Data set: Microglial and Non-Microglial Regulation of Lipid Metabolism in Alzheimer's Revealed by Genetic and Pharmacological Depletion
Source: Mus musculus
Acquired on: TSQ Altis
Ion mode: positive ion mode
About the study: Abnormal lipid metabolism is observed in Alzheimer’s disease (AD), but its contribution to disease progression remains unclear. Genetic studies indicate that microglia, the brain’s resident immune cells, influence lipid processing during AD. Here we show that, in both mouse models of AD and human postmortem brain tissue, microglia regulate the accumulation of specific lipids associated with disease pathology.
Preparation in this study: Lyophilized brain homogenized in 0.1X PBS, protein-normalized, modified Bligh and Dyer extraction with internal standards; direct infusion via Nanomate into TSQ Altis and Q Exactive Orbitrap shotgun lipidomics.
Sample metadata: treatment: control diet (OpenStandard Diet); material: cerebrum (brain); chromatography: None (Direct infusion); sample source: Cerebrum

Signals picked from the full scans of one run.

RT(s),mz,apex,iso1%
48,719.4,2.9e5,-
48,930.8,2.7e5,-
48,988.7,2.6e5,-
48,949.7,2.5e5,-
48,948.5,2.3e5,-
48,618.6,1.9e5,-
48,666.8,1.9e5,-
48,664.0,1.5e5,-
49,712.8,3.5e5,-
49,961.9,3.4e5,-
49,912.5,3.2e5,-
49,932.7,2.6e5,-
49,964.5,2.5e5,86
49,967.5,2.5e5,-
49,656.3,2.4e5,-
49,637.6,1.7e5,-
49,919.1,1.6e5,-
49,610.9,1.6e5,-
50,858.7,4.4e5,-
50,827.7,4.3e5,-
50,720.5,4.3e5,-
50,860.1,3.1e5,-
50,944.9,2.9e5,-
50,875.1,2.8e5,-
50,883.0,2.6e5,-
50,958.5,2.4e5,-
50,983.2,2.3e5,-
50,865.2,2.2e5,-
50,995.2,2.2e5,-
50,678.1,1.8e5,-
50,640.7,1.7e5,-
50,636.2,1.6e5,-
50,662.8,1.6e5,-
50,937.1,1.4e5,-
51,969.4,3.1e5,-
51,955.5,2.7e5,-
51,991.7,2.6e5,-
51,888.3,2.5e5,-
51,663.4,2.4e5,-
51,977.8,2.4e5,-
51,656.7,1.7e5,-
51,871.8,3.5e5,-
51,691.6,3.2e5,-
51,875.8,2.6e5,-
51,909.5,2.6e5,-
51,923.6,2.6e5,-
51,625.6,2.4e5,-
51,617.2,1.8e5,-
51,627.1,1.6e5,-
52,989.5,2.9e5,-
52,901.9,2.6e5,-
52,957.2,2.6e5,-
52,997.1,2.4e5,-
52,909.9,2.2e5,-
52,979.4,2.2e5,-
52,987.0,2.0e5,-
52,879.1,2.0e5,-
52,615.0,1.7e5,-
52,666.5,1.5e5,-
53,856.6,1.1e6,62
53,744.4,3.9e5,-
53,898.8,3.6e5,-
53,967.8,3.2e5,-
53,866.0,2.8e5,-
53,894.0,2.7e5,-
53,823.9,2.7e5,-
53,960.4,2.5e5,-
53,940.2,2.3e5,-
53,976.1,2.2e5,-
53,644.7,1.3e5,-
54,891.2,3.0e5,-
54,911.3,2.6e5,-
54,907.0,2.6e5,88
54,971.1,2.5e5,-
54,966.0,2.1e5,-
54,918.1,2.0e5,-
54,661.0,2.0e5,-
54,611.3,1.7e5,-
55,745.5,4.3e5,-
55,880.2,3.2e5,-
55,669.2,3.2e5,-
55,662.4,2.7e5,-
55,931.1,2.4e5,-
55,663.5,2.3e5,-
55,956.2,1.9e5,-
55,614.2,1.4e5,-
55,746.7,1.2e6,-
55,712.5,1.1e6,-
55,928.4,3.7e5,92
55,948.6,2.4e5,-
55,667.1,2.1e5,-
55,959.0,2.0e5,-
55,659.7,1.7e5,-
55,650.0,1.6e5,-
56,913.6,4.3e5,-
56,897.8,4.0e5,-
56,731.9,3.8e5,-
56,873.6,2.8e5,-
56,886.5,2.8e5,-
56,939.7,2.5e5,-
56,893.3,2.5e5,-
56,619.6,2.1e5,-
56,637.4,1.7e5,-
57,690.8,3.9e5,-
57,601.4,3.7e5,-
57,716.7,3.6e5,72
57,882.6,3.0e5,-
57,658.3,2.6e5,-
57,980.2,2.4e5,-
57,938.2,2.4e5,-
57,630.7,2.1e5,-
57,868.3,2.1e5,-
57,884.0,2.0e5,-
58,984.6,3.5e5,-
58,969.9,3.4e5,-
58,844.1,3.2e5,-
58,961.3,2.6e5,-
58,714.0,2.1e5,-
58,921.5,2.0e5,-
58,618.5,2.0e5,-
58,640.2,1.4e5,-
59,960.6,2.4e5,-
59,617.3,2.1e5,-
59,627.8,1.3e5,-
59,864.6,6.0e5,-
59,961.9,3.0e5,-
59,966.9,2.4e5,-
59,661.8,1.7e5,-
59,614.5,1.6e5,-
59,636.7,1.5e5,-
59,665.0,1.4e5,-
60,881.6,3.4e5,-
60,887.6,2.6e5,-
60,872.1,2.5e5,-
60,930.0,2.4e5,-
60,605.0,1.7e5,-
60,638.5,1.5e5,-
61,744.6,5.6e5,-
61,745.7,4.9e5,-
61,875.4,2.4e5,-
61,927.8,2.2e5,-
61,641.1,1.6e5,-
61,608.0,1.4e5,-
62,645.6,3.9e5,-
62,869.0,3.1e5,-
62,975.4,2.5e5,-
62,986.6,2.5e5,-
62,998.1,1.9e5,-
63,690.2,3.4e5,-
63,895.3,2.9e5,-
63,925.0,2.4e5,-
63,845.2,2.3e5,-
63,605.8,1.3e5,-
63,844.7,5.7e5,-
63,914.8,4.1e5,-
63,962.5,3.6e5,-
63,852.2,2.8e5,-
63,908.6,2.7e5,-
63,911.9,2.6e5,-
63,918.7,2.1e5,-
63,964.3,2.1e5,-
63,992.1,2.1e5,-
63,967.2,1.8e5,-
63,637.0,1.4e5,-
64,746.4,1.0e6,-
64,897.6,4.8e5,88
64,970.4,3.3e5,-
64,866.6,3.2e5,-
64,923.2,2.5e5,-
64,985.3,2.2e5,-
64,619.0,2.2e5,-
65,750.7,7.6e5,-
65,938.5,4.5e5,64
65,916.8,2.6e5,-
65,929.5,2.5e5,-
65,913.0,2.5e5,-
65,873.2,2.5e5,-
65,612.0,1.4e5,-
66,974.3,2.6e5,-
66,959.7,2.2e5,-
66,921.8,2.2e5,-
66,966.5,2.1e5,-
67,952.5,2.5e5,-
67,823.2,4.6e5,-
67,826.3,3.8e5,-
67,985.6,2.7e5,-
67,689.9,2.4e5,-
67,908.1,2.1e5,-
67,678.0,1.6e5,-
67,676.9,1.4e5,-
68,972.9,2.8e5,-
68,974.9,2.6e5,-
68,935.9,2.4e5,-
68,920.3,2.1e5,-
68,667.0,2.1e5,-
68,933.2,1.9e5,-
68,937.3,1.9e5,-
68,663.1,1.9e5,-
68,602.1,1.7e5,-
69,722.5,1.0e6,-
